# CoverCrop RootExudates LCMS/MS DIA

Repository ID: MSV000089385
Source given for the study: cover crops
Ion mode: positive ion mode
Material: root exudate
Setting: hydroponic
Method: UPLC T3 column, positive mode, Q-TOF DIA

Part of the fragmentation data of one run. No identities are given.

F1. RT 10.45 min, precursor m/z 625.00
160.0763  743
371.1432  270
399.3081  409
425.2147  999
429.3181  581
443.3341  460
473.3448  708
487.3589  318
517.3703  466
561.3977  386

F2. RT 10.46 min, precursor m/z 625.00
160.0758  505
370.1344  281
371.1412  334
399.3081  269
425.2150  999
429.3183  309
443.3336  347
473.3451  471
517.3703  347
561.3967  263

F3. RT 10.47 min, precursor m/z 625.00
160.0758  426
341.2667  247
365.1936  237
370.1338  348
371.1411  501
425.2145  999
443.3340  342
473.3450  356
487.3606  232
517.3703  317

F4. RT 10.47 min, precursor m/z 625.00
160.0760  491
341.2672  536
370.1339  501
371.1413  699
399.3080  308
425.2148  999
443.3343  396
473.3452  350
487.3610  296
517.3710  340

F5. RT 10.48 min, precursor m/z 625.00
160.0759  461
341.2667  999
370.1345  493
371.1414  663
399.3085  332
425.2151  768
443.3344  415
473.3442  287
487.3608  350
517.3708  317

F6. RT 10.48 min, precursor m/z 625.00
160.0761  368
341.2664  999
370.1340  291
371.1411  366
399.3078  240
425.2148  326
443.3346  320
487.3607  285
517.3707  207
531.3858  200

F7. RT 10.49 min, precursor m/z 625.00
160.0756  266
341.2665  999
342.2705  191
371.1412  176
399.3077  207
443.3345  265
487.3605  241
517.3709  144
531.3860  182
561.3973  149

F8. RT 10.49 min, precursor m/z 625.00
160.0762  327
257.1068  161
341.2666  999
342.2704  185
385.2926  181
399.3083  217
443.3347  313
487.3603  280
531.3862  215
575.4110  176

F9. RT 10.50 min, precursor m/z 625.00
160.0762  387
257.1073  229
341.2666  999
342.2710  188
385.2928  497
399.3079  245
443.3344  402
487.3604  340
531.3861  289
575.4109  226

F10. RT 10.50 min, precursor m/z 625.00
160.0762  352
257.1076  208
341.2666  606
385.2928  999
386.2959  199
399.3086  220
443.3343  376
487.3605  329
531.3859  262
575.4113  248

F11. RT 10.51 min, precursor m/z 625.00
160.0761  191
341.2670  173
385.2929  999
386.2964  214
429.3192  115
443.3346  218
487.3608  194
531.3869  145
575.4123  136
619.4382  114

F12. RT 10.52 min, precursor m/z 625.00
160.0759  127
385.2927  999
386.2960  210
399.3080  67
429.3192  122
443.3343  135
487.3607  131
531.3865  97
575.4122  86
619.4385  76

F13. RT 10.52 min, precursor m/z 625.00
160.0761  109
385.2925  999
386.2959  210
399.3084  54
429.3189  187
443.3343  99
487.3607  102
531.3857  80
575.4125  77
619.4381  59

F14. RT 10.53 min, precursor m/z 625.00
160.0760  108
385.2928  999
386.2961  208
429.3190  352
430.3226  79
443.3346  82
487.3604  99
531.3867  77
575.4124  68
619.4382  56

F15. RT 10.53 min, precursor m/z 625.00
160.0760  118
385.2929  999
386.2963  200
429.3191  723
430.3228  165
443.3347  87
487.3603  107
531.3864  92
575.4128  82
619.4385  67

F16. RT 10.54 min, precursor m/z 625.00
160.0763  97
385.2928  636
386.2965  126
429.3192  999
430.3227  227
443.3348  76
473.3452  125
487.3608  86
531.3864  81
575.4130  74

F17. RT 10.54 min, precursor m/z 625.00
160.0761  68
385.2929  284
386.2963  57
429.3192  999
430.3226  234
443.3344  57
473.3454  208
487.3609  61
531.3868  61
575.4135  59

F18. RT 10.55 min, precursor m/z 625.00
160.0758  60
385.2930  129
429.3190  999
430.3223  230
473.3450  364
474.3486  88
487.3600  53
517.3713  56
531.3857  51
575.4128  53

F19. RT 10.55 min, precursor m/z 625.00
160.0762  61
385.2928  63
429.3194  999
430.3226  234
443.3349  56
473.3453  648
474.3491  157
487.3611  54
517.3714  135
575.4135  56

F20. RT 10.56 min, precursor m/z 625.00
160.0758  67
429.3187  883
430.3220  193
443.3337  61
473.3448  999
474.3482  246
487.3606  59
517.3708  302
518.3742  78
561.3972  73

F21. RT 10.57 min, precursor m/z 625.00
133.0863  61
160.0759  57
429.3188  484
430.3222  107
443.3340  57
473.3452  999
474.3485  252
517.3710  462
518.3748  123
561.3972  149

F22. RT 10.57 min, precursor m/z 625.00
133.0865  84
429.3187  268
443.3340  62
473.3450  999
474.3485  250
517.3711  720
518.3746  188
561.3972  307
562.4006  89
605.4235  111

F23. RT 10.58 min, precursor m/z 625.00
133.0862  112
429.3184  139
473.3447  893
474.3481  217
517.3708  999
518.3741  263
561.3969  565
562.4005  161
605.4234  254
606.4265  75

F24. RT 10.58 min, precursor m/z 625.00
89.0601  78
133.0863  125
473.3450  560
474.3485  134
517.3711  999
518.3746  260
561.3973  778
562.4005  224
605.4235  427
606.4272  131

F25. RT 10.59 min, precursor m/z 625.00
89.0600  89
133.0863  158
473.3448  332
474.3482  78
517.3710  932
518.3744  237
561.3970  999
562.4001  286
605.4232  677
606.4273  211

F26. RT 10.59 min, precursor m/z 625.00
89.0600  98
133.0863  180
177.1125  91
473.3450  160
517.3710  662
518.3747  166
561.3972  999
562.4001  285
605.4232  858
606.4270  274

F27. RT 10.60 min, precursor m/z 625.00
89.0599  111
133.0864  205
177.1126  104
389.2666  127
517.3714  418
518.3754  112
561.3975  888
562.4008  256
605.4239  999
606.4275  300

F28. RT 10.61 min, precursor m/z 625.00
133.0865  279
160.0762  188
389.2664  300
443.3343  151
487.3614  156
517.3711  175
561.3975  606
562.4009  164
605.4240  999
606.4272  304

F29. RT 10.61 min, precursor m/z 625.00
133.0865  384
160.0763  325
389.2665  524
443.3339  270
487.3603  261
531.3871  242
561.3972  468
575.4125  235
605.4233  999
606.4271  298

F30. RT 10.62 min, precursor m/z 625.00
133.0866  568
160.0760  770
389.2670  855
443.3346  541
487.3610  591
531.3873  535
561.3972  440
575.4130  553
605.4240  999
619.4385  462

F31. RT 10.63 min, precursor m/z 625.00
133.0866  519
160.0760  999
257.1070  448
389.2663  704
443.3341  692
487.3604  819
531.3859  755
575.4119  734
605.4240  570
619.4395  662

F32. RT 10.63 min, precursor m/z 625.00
160.0761  999
257.1070  436
433.2925  586
443.3338  577
487.3608  777
531.3864  706
555.1799  404
575.4126  688
617.2164  560
619.4401  629

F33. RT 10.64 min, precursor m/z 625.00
160.0761  999
257.1066  413
433.2929  676
443.3343  512
487.3612  677
531.3862  650
555.1788  401
575.4129  658
617.2154  573
619.4391  556

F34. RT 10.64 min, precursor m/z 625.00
160.0759  999
248.1443  452
257.1070  442
433.2927  759
443.3337  484
487.3606  654
531.3865  634
575.4127  652
617.2155  524
619.4390  572

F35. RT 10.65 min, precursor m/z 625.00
160.0759  999
248.1437  446
257.1076  345
433.2925  615
443.3344  413
487.3611  512
531.3868  595
575.4128  590
617.2175  367
619.4388  550

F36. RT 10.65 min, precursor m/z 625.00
160.0756  999
248.1438  377
257.1070  340
433.2915  423
443.3344  378
477.3179  412
487.3603  483
531.3863  492
575.4134  585
619.4378  553

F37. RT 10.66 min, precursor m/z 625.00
130.0654  283
160.0760  999
257.1073  330
279.0942  279
443.3348  368
477.3184  565
487.3598  399
531.3864  432
575.4125  469
619.4393  494

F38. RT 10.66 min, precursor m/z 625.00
130.0652  415
160.0759  999
201.0472  376
257.1072  434
279.0945  370
477.3186  722
487.3607  418
531.3865  370
575.4116  421
619.4395  461

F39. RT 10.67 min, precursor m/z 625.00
130.0655  557
160.0760  999
256.1001  402
257.1073  537
477.3189  689
521.3452  397
531.3868  365
575.4127  400
617.2166  506
619.4385  390

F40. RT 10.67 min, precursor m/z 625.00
130.0654  642
160.0760  999
256.1002  483
257.1071  638
330.0984  491
477.3188  546
521.3451  583
587.2045  462
617.2166  746
618.2211  467

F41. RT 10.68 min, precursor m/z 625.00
130.0649  610
160.0759  999
256.0998  555
257.1071  675
330.0972  566
521.3453  733
575.2838  561
587.2036  562
617.2162  868
618.2217  576

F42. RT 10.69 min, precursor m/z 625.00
160.0759  999
256.0999  563
257.1072  701
330.0981  551
355.2826  609
521.3450  779
565.3708  669
575.2839  667
617.2170  890
618.2222  538

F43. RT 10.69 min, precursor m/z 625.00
130.0654  357
160.0760  999
256.0999  442
257.1071  616
355.2826  558
521.3451  603
565.3715  662
575.2836  762
609.3969  527
617.2161  553

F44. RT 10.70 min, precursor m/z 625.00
160.0760  999
256.0999  345
257.1075  484
279.0937  336
355.2823  573
473.3428  311
521.3458  419
565.3707  613
575.2835  906
609.3967  579

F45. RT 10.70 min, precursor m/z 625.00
160.0762  948
201.0473  317
257.1078  422
279.0939  307
282.2221  322
355.2825  568
473.3441  310
565.3701  433
575.2843  999
609.3976  513

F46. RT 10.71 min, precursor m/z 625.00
160.0760  912
201.0467  312
257.1070  322
279.0943  332
282.2215  325
355.2827  530
399.3086  326
473.3433  317
575.2841  999
609.3976  307

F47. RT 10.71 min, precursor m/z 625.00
160.0760  934
201.0464  315
257.1068  298
279.0943  365
282.2224  365
355.2827  534
399.3088  381
473.3443  336
575.2837  999
576.2882  245

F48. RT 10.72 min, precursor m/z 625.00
160.0759  884
201.0475  297
257.1080  261
279.0936  280
282.2224  383
355.2824  473
399.3084  424
473.3429  303
575.2836  999
576.2866  245

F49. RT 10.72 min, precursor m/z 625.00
160.0759  999
201.0468  303
257.1077  293
279.0945  320
282.2214  403
355.2823  477
399.3079  434
443.3337  274
473.3446  297
575.2833  988

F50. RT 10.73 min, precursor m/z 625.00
160.0759  999
275.1183  266
279.0936  290
282.2220  365
355.2826  388
356.1644  516
399.3080  370
443.3343  282
473.3443  273
575.2833  807

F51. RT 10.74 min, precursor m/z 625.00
117.0578  301
160.0760  999
275.1182  389
282.2223  367
354.1490  338
355.2817  323
356.1645  819
399.3086  352
443.3341  303
575.2836  705

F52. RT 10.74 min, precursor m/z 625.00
117.0580  313
160.0760  935
243.0919  267
275.1184  446
282.2227  306
354.1489  433
356.1646  999
399.3083  287
443.3346  285
575.2831  559

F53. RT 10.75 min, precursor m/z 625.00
117.0575  317
160.0760  920
243.0930  299
257.1073  285
275.1186  474
354.1490  444
356.1645  999
443.3346  303
467.3087  285
575.2838  454

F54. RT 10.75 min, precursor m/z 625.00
117.0576  334
160.0759  999
257.1073  336
275.1183  444
354.1491  446
356.1645  963
399.3087  289
443.3337  301
467.3076  379
575.2833  409

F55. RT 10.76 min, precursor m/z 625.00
160.0759  999
257.1072  363
275.1191  341
279.0941  306
354.1492  318
356.1643  699
399.3084  325
443.3342  328
467.3082  418
575.2843  366

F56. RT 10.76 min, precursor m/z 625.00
160.0760  999
201.0471  308
257.1075  391
279.0939  331
282.2222  305
356.1648  383
374.3033  301
399.3087  295
443.3346  369
467.3089  528

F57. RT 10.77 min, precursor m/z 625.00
160.0759  999
201.0468  348
257.1068  352
279.0936  294
282.2220  346
374.3032  353
399.3085  270
443.3334  335
467.3071  569
487.3600  321

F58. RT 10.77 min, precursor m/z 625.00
160.0761  999
201.0472  312
257.1068  367
279.0938  317
282.2217  362
374.3032  322
443.3336  342
467.3076  607
467.8112  284
487.3601  316

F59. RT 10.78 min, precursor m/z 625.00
160.0759  999
201.0466  316
257.1071  370
279.0935  329
282.2224  433
443.3340  332
467.3077  656
467.8099  280
487.3603  280
519.3071  284

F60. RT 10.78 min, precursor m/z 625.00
160.0761  999
201.0471  365
257.1073  347
279.0940  361
282.2220  443
443.3336  309
467.3080  719
467.8101  341
487.3609  289
519.3083  310
